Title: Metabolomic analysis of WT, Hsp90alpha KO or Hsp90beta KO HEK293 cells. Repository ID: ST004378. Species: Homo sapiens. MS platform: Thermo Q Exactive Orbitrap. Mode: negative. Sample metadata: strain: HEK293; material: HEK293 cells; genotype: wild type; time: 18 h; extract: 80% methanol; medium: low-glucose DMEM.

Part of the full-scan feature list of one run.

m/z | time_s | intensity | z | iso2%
132.868 | 18 | 3.4e4 | - | -
196.869 | 22 | 3.4e4 | - | -
149.945 | 22 | 3.3e4 | - | -
138.910 | 24 | 4.6e4 | - | -
216.854 | 26 | 5.2e4 | - | -
232.846 | 26 | 2.9e4 | - | -
256.846 | 29 | 3.7e4 | - | -
122.025 | 49 | 1.8e5 | - | -
112.987 | 52 | 3.4e4 | - | -
248.838 | 53 | 3.1e4 | - | -
190.879 | 60 | 2.9e4 | - | -
130.061 | 61 | 3.2e4 | - | -
119.030 | 66 | 3.5e4 | - | -
118.952 | 73 | 3.2e4 | - | -
198.892 | 74 | 5.8e4 | - | -
250.835 | 85 | 3.8e4 | - | -
192.876 | 85 | 2.9e4 | - | -
200.889 | 89 | 3.9e4 | - | -
158.910 | 97 | 8.6e4 | - | -
155.002 | 106 | 2.8e5 | - | -
627.526 | 106 | 5.0e4 | 1 | -
790.574 | 108 | 3.3e4 | - | -
403.306 | 109 | 1.4e5 | 1 | -
393.278 | 109 | 1.3e5 | 1 | 31
816.590 | 109 | 3.4e4 | - | -
818.605 | 109 | 3.1e4 | - | -
375.275 | 110 | 9.0e4 | - | -
365.246 | 110 | 8.2e4 | - | -
655.557 | 110 | 6.2e4 | 1 | -
313.078 | 110 | 5.4e4 | - | -
344.979 | 110 | 2.8e4 | - | -
473.218 | 111 | 3.3e5 | 1 | 7
311.169 | 111 | 9.5e4 | - | -
367.212 | 111 | 5.9e4 | - | -
449.174 | 111 | 3.2e4 | - | -
445.200 | 112 | 1.0e5 | 1 | -
235.134 | 112 | 9.2e4 | - | -
325.184 | 112 | 5.8e4 | - | -
421.155 | 112 | 4.5e4 | - | -
119.030 | 112 | 3.7e4 | - | -
265.148 | 114 | 2.2e5 | 1 | -
445.186 | 114 | 8.7e4 | 1 | -
297.153 | 114 | 6.7e4 | - | -
294.982 | 114 | 3.2e4 | - | -
326.988 | 114 | 2.9e4 | - | -
239.060 | 115 | 1.4e5 | - | -
279.233 | 115 | 5.6e4 | - | -
303.233 | 115 | 5.1e4 | - | -
223.028 | 115 | 3.0e4 | - | -
309.153 | 116 | 4.4e4 | - | -
281.248 | 117 | 1.6e5 | 1 | -
283.111 | 117 | 4.2e4 | - | -
276.992 | 117 | 3.4e4 | - | -
308.998 | 117 | 2.8e4 | - | -
305.179 | 119 | 4.2e4 | - | -
447.134 | 119 | 3.8e4 | - | -
249.154 | 119 | 3.0e4 | - | -
253.217 | 120 | 3.0e5 | 1 | 9
244.985 | 120 | 6.9e4 | - | -
297.243 | 121 | 9.6e4 | 1 | -
239.202 | 121 | 7.3e4 | - | -
269.212 | 123 | 3.6e5 | 1 | -
239.129 | 123 | 8.3e4 | - | -
225.062 | 123 | 6.1e4 | - | -
299.259 | 123 | 3.0e4 | - | -
155.002 | 124 | 2.9e5 | - | -
225.186 | 124 | 1.2e5 | - | -
165.041 | 124 | 1.1e5 | - | -
119.031 | 124 | 3.5e4 | - | -
277.181 | 125 | 1.4e5 | 1 | -
277.166 | 126 | 1.1e5 | - | -
299.201 | 126 | 6.4e4 | - | -
241.181 | 128 | 2.9e4 | - | -
144.041 | 128 | 2.9e4 | - | -
229.144 | 129 | 2.4e5 | 1 | -
293.176 | 129 | 1.4e5 | 1 | -
271.228 | 129 | 7.8e4 | - | -
194.989 | 129 | 6.0e4 | - | -
193.090 | 130 | 1.7e5 | - | -
179.071 | 130 | 5.5e4 | - | -
195.139 | 130 | 4.3e4 | - | -
244.138 | 130 | 4.1e4 | - | -
197.155 | 130 | 3.9e4 | - | -
407.228 | 131 | 3.0e4 | - | -
199.076 | 133 | 1.3e5 | - | -
255.010 | 134 | 5.0e4 | - | -
363.202 | 135 | 4.9e4 | - | -
289.166 | 137 | 3.8e4 | - | -
155.002 | 138 | 2.6e5 | - | -
319.176 | 141 | 2.9e4 | - | -
349.187 | 142 | 7.7e4 | - | -
253.144 | 142 | 3.2e4 | - | -
112.987 | 142 | 3.1e4 | - | -
119.031 | 143 | 3.9e4 | - | -
305.160 | 147 | 1.1e5 | - | -
270.117 | 150 | 3.6e4 | - | -
119.031 | 151 | 3.6e4 | - | -
158.962 | 153 | 3.9e4 | - | -
144.045 | 154 | 4.1e4 | - | -
150.002 | 159 | 3.2e5 | 1 | -
155.002 | 159 | 2.6e5 | - | -
291.145 | 161 | 8.3e4 | - | -
202.091 | 161 | 6.9e4 | - | -
119.031 | 161 | 3.9e4 | - | -
261.134 | 162 | 4.7e4 | - | -
187.006 | 164 | 3.7e4 | - | -
174.056 | 166 | 3.8e4 | - | -
239.033 | 167 | 7.9e4 | - | -
221.118 | 168 | 1.5e5 | 1 | -
247.119 | 171 | 1.5e5 | 1 | -
265.130 | 172 | 1.3e5 | 1 | -
224.934 | 172 | 3.1e4 | - | -
235.120 | 174 | 2.5e5 | 1 | -
242.176 | 174 | 1.6e5 | - | -
301.107 | 174 | 1.4e5 | 1 | 32
188.075 | 174 | 5.5e4 | - | -
130.095 | 174 | 3.2e4 | - | -
172.958 | 174 | 2.9e4 | - | -
241.073 | 175 | 2.2e5 | 1 | -
188.039 | 176 | 6.1e4 | - | -
180.926 | 178 | 5.0e4 | - | -
262.929 | 180 | 3.3e4 | - | -
222.937 | 183 | 8.5e4 | - | -
156.965 | 184 | 1.0e5 | - | -
129.049 | 186 | 3.6e4 | - | -
332.059 | 190 | 9.4e4 | - | -
172.991 | 190 | 5.2e4 | - | -
334.056 | 191 | 3.7e4 | - | -
356.103 | 192 | 2.4e5 | 1 | -
165.979 | 192 | 8.8e4 | - | -
361.120 | 192 | 5.4e4 | - | -
342.087 | 192 | 3.1e4 | - | -
296.082 | 194 | 6.7e4 | - | -
129.062 | 196 | 3.5e4 | - | -
129.051 | 197 | 8.5e4 | - | -
129.060 | 197 | 7.5e4 | - | -
169.048 | 199 | 1.2e5 | - | -
187.014 | 199 | 1.1e5 | - | -
211.058 | 200 | 1.9e5 | 1 | -
213.038 | 201 | 4.6e4 | - | -
320.073 | 201 | 3.2e4 | - | -
129.061 | 203 | 8.5e4 | - | -
257.078 | 203 | 4.1e4 | - | -
293.062 | 203 | 3.2e4 | - | -
317.099 | 204 | 1.5e5 | - | -
233.041 | 204 | 8.2e4 | - | -
131.060 | 204 | 8.0e4 | - | -
189.011 | 204 | 3.4e4 | - | -
293.055 | 205 | 1.8e5 | 1 | 32
125.036 | 211 | 3.0e5 | 1 | -
165.078 | 211 | 1.7e5 | 1 | -
129.019 | 213 | 2.0e5 | - | -
155.002 | 223 | 2.6e5 | - | -
236.093 | 227 | 7.5e4 | - | -
119.030 | 227 | 4.5e4 | - | -
204.043 | 233 | 3.4e5 | 1 | 31
150.056 | 233 | 2.3e5 | - | -
202.108 | 233 | 1.9e5 | 1 | -
129.019 | 233 | 1.9e5 | - | -
205.118 | 233 | 5.0e4 | - | -
250.070 | 234 | 6.6e4 | - | -
226.025 | 234 | 5.3e4 | - | -
129.052 | 241 | 3.4e4 | - | -
165.056 | 245 | 4.3e4 | - | -
119.031 | 246 | 3.9e4 | - | -
155.002 | 250 | 2.6e5 | - | -
101.061 | 252 | 2.9e5 | - | -
353.049 | 252 | 7.2e4 | 1 | -
304.176 | 252 | 5.2e4 | - | -
200.166 | 252 | 4.3e4 | - | -
172.998 | 252 | 3.8e4 | - | -
244.155 | 252 | 3.3e4 | - | -
166.051 | 254 | 2.7e5 | 1 | -
197.043 | 254 | 6.1e4 | - | -
172.098 | 254 | 5.8e4 | - | -
281.108 | 254 | 3.9e4 | - | -
119.031 | 254 | 3.8e4 | - | -
138.056 | 260 | 8.2e4 | - | -
171.012 | 262 | 3.3e4 | - | -
160.044 | 262 | 3.3e4 | - | -
168.979 | 263 | 3.1e4 | - | -
119.031 | 267 | 3.0e4 | - | -
281.089 | 268 | 6.1e4 | - | -
192.067 | 271 | 8.4e4 | - | -
155.035 | 271 | 3.3e4 | - | -
119.031 | 277 | 4.1e4 | - | -
220.065 | 279 | 6.5e4 | - | -
131.028 | 280 | 3.2e4 | - | -
129.012 | 284 | 3.2e4 | - | -
241.119 | 287 | 5.7e4 | - | -
173.002 | 288 | 4.9e4 | - | -
169.992 | 288 | 3.3e4 | - | -
169.048 | 289 | 5.9e4 | - | -
119.039 | 289 | 4.1e4 | - | -
290.161 | 290 | 7.2e4 | - | -
186.150 | 290 | 6.9e4 | - | -
158.119 | 293 | 8.8e4 | - | -
134.074 | 293 | 3.1e4 | - | -
89.052 | 294 | 4.2e4 | - | -
191.103 | 294 | 3.9e4 | - | -
